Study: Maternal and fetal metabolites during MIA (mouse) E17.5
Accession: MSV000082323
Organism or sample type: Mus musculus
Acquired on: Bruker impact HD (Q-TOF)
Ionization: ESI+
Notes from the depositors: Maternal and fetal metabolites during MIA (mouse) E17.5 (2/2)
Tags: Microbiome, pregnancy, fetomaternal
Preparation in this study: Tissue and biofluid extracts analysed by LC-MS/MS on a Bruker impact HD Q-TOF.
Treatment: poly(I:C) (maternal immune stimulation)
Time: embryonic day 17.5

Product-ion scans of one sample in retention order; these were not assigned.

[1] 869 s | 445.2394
      mass        int
=====================
    80.945          5
    82.944          9
    89.058          6
    90.978          5
   191.970          5
   206.892         10
   216.920         23
   218.917         14
   246.908          5
   249.042          6
   259.964          5
   274.881          7
   275.122          6
   309.893          5
   312.968          5
   319.925          5
   339.958          5
   399.232          9
   402.080          6
   443.273          8
   443.334          9
   445.242        100

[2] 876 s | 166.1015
      mass        int
=====================
    80.946          7
    83.058          5
    95.042          7
   122.098          7
   123.087          5
   124.088         36
   125.079         18
   132.074          8
   147.090          9
   148.082         13
   166.102        100

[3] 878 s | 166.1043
      mass        int
=====================
    83.060          6
    84.063          4
    84.083          8
   108.031          7
   109.075         11
   122.090          6
   123.095          5
   125.083         34
   126.074          5
   148.080          8
   149.082         10
   166.105        100

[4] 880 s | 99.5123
      mass        int
=====================
    74.933          8
    78.998         18
    84.000          7
    88.004         43
    92.949          4
    96.862          3
    96.890          4
    97.009        100
    98.006         20

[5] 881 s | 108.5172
      mass        int
=====================
    77.002         11
    77.999         30
    86.006         19
    87.002         28
    88.004         23
    93.003         10
    95.012         16
    96.008         51
    97.009         21
    98.013        100
    98.952          9
   100.988         12
   106.016         21

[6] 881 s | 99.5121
      mass        int
=====================
    78.998          2
    87.005          8
    88.004         40
    94.944          3
    96.010          9
    96.989          4
    97.009        100
    98.008         15

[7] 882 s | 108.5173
      mass        int
=====================
    81.050          4
    82.001          7
    86.004         11
    87.003         66
    90.990          4
    92.950          5
    94.012          6
    95.013         14
    96.010         44
    97.009         20
    98.014        100
    98.090          6
   100.014          6
   100.118          6
   101.010          7
   102.854          6
   103.864          8
   105.015          8
   106.016         23
   106.862          4
   107.016          6

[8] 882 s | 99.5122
      mass        int
=====================
    78.997          2
    87.004          4
    87.980          2
    88.004         32
    96.009         25
    97.010        100
    97.086          2
    98.007         20

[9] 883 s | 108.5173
      mass        int
=====================
    77.000          3
    77.999          9
    86.006         15
    86.883          4
    86.900          3
    86.983          7
    87.005         82
    88.001          4
    95.013         10
    95.032          5
    96.009        100
    97.009          9
    97.950          6
    98.012         78
   100.013          4
   105.013          8
   106.016         13
   107.017          4

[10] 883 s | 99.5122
      mass        int
=====================
    74.936          3
    78.999          3
    83.088          4
    87.004         49
    88.004         41
    88.999          5
    90.947          7
    96.009         59
    97.009        100
    97.993          4
    98.007          8

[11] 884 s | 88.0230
      mass        int
=====================
    74.938         89
    77.001        100
    77.995         39

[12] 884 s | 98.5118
      mass        int
=====================
    74.939          2
    78.000          7
    86.007          5
    87.003         65
    87.079          3
    88.004          6
    88.023         12
    90.009          2
    90.945          5
    94.988          3
    95.008          7
    96.009        100
    97.010         31

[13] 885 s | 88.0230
      mass        int
=====================
    74.938         42
    86.006        100

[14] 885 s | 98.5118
      mass        int
=====================
    77.998          9
    86.007          5
    87.004         55
    88.005          5
    88.077          4
    90.946          5
    95.010          2
    96.008        100
    97.009         12

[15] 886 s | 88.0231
      mass        int
=====================
    77.001         43
    77.997         31
    86.008        100
    86.026         35

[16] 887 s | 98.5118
      mass        int
=====================
    86.006          6
    87.004        100
    88.005          5
    90.949          2
    95.008          4
    96.009         99
    97.010         12

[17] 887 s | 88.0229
      mass        int
=====================
    77.999         15
    86.006        100

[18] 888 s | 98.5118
      mass        int
=====================
    77.998          7
    86.006          6
    87.004         94
    88.005          4
    88.022          2
    90.946          5
    95.012          7
    96.009        100
    97.009          7

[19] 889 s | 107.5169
      mass        int
=====================
    77.001          7
    84.015          7
    86.006         95
    87.008         22
    87.084         12
    93.020         16
    95.011        100
    96.008          9
    97.952          8
    98.926          4
   105.015          7

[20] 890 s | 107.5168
      mass        int
=====================
    77.001         24
    77.047          7
    82.063         15
    84.956         15
    86.008        100
    87.002         45
    88.932         14
    88.955         14
    89.949         17
    95.009         68
    96.014         19
    97.953         32
    98.013         19
    98.948         13
    99.013         38
   104.019         17
   105.015         22

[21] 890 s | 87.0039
      mass        int
=====================
    81.078         15
    87.005        100

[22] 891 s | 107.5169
      mass        int
=====================
    77.999         28
    79.021         15
    86.007        100
    87.004         60
    88.952         16
    95.011         71
    96.008         32
    97.951         13
    98.016         15
    99.012         14

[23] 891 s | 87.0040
      mass        int
=====================
    77.002         63
    85.006         43
    87.003        100

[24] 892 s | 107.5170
      mass        int
=====================
    76.915          8
    77.002          6
    85.004          8
    86.007        100
    86.968          9
    87.004         22
    93.025          5
    94.943          6
    95.011         65
    96.010         11
    97.949          8
    98.007          7
   104.012          6
   105.015          8

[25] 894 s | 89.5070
      mass        int
=====================
    77.999          6
    86.007          9
    87.004        100

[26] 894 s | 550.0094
      mass        int
=====================
   113.962          3
   115.960         12
   131.975          3
   133.969         13
   151.983          4
   229.921          2
   321.929          2
   453.948          2
   470.987          4
   525.993          6
   526.504          5
   526.907          3
   526.993        100
   527.494         24
   527.996          7
   529.008          2
   537.004          4
   538.498         12
   539.007          3
   539.504          2
   540.500          2

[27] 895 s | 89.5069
      mass        int
=====================
    77.998          6
    86.005          8
    87.004        100
    88.006          2

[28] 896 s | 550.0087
      mass        int
=====================
   115.960         19
   116.959          3
   131.974          3
   133.969         15
   134.972          3
   151.978          3
   247.934          5
   321.927          2
   525.995          7
   526.496          5
   526.993        100
   527.447          2
   527.496         29
   527.996          5
   528.993          2
   536.993          6
   537.998          3
   538.496         11
   539.000          4

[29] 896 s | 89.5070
      mass        int
=====================
    77.998          6
    86.005          8
    87.004        100

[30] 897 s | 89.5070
      mass        int
=====================
    77.999          3
    86.006         17
    87.004        100

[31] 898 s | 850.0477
      mass        int
=====================
   236.953          9
   245.938          9
   267.016          8
   277.970          7
   299.920          9
   319.937          6
   359.941          6
   431.945         10
   433.953          7
   451.960         11
   543.963         15
   563.968         16
   564.972         10
   583.976          7
   655.976         11
   675.973         35
   693.991          8
   695.971         15
   807.882          8
   808.000        100
   809.002         22
   850.045        100

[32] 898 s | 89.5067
      mass        int
=====================
    77.987          6
    79.000          8
    86.010         14
    87.005        100
    88.005         16

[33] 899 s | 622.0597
      mass        int
=====================
   144.989         34
   158.969         38
   183.945         30
   243.916         40
   245.932         63
   265.938         51
   267.960         32
   269.939         56
   287.947        100
   289.938         30
   307.951         49
   309.956         32
   333.934         43
   393.980         54
   413.965         49
   513.196         32
   526.258         39
   540.351         45
   548.200         30
   550.271         37
   558.000         45
   583.738         43

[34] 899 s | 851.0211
      mass        int
=====================
   135.955          7
   155.001          5
   174.032          5
   227.924          9
   243.940          7
   245.940          6
   247.937          8
   254.971          6
   266.872          5
   304.920          5
   315.953          6
   320.923         11
   431.938          6
   451.948          9
   543.947         11
   563.945          6
   675.987         30
   690.567          6
   718.359          6
   727.531          6
   807.996        100
   809.008         16

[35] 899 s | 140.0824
      mass        int
=====================
    74.939          8
    85.947         10
    90.945         19
    94.039          9
    97.968         55
    99.946         23
   101.944          8
   109.966         11
   110.070          8
   113.966         47
   114.960         10
   115.028         13
   115.946          9
   115.979          9
   116.976         18
   117.958          8
   118.943          9
   123.115          8
   125.963         15
   127.014          9
   128.966         14
   131.975        100

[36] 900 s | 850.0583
      mass        int
=====================
   173.994          6
   175.989          5
   236.965          6
   254.974          7
   299.928         10
   320.909          8
   339.939          6
   357.946          7
   451.963          7
   471.955          8
   523.951          7
   543.961          6
   544.443          6
   563.959          7
   655.974          5
   675.929          5
   675.977         13
   677.970          5
   694.000          6
   808.001        100
   809.001         15
   810.012          6

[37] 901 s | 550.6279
      mass        int
=====================
   115.961         17
   161.012          9
   185.945         13
   228.878         10
   247.936         17
   271.888          9
   301.922         10
   360.867         11
   362.021          8
   472.478          9
   480.997         12
   518.015         14
   526.497         12
   526.995        100
   527.495         17
   527.677         10
   527.990         20
   528.496         33
   536.994         16
   537.494          9
   539.503         13
   550.627         26

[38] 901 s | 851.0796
      mass        int
=====================
   175.990          8
   227.922          6
   234.960          7
   236.963          8
   299.932         15
   319.935         11
   378.869          6
   410.960          6
   431.952          8
   471.943          6
   523.955          7
   543.966          8
   563.971         15
   565.976          6
   635.980          7
   655.968         13
   675.974         41
   694.002         13
   753.918          7
   808.003        100
   809.001         18
   809.994         10
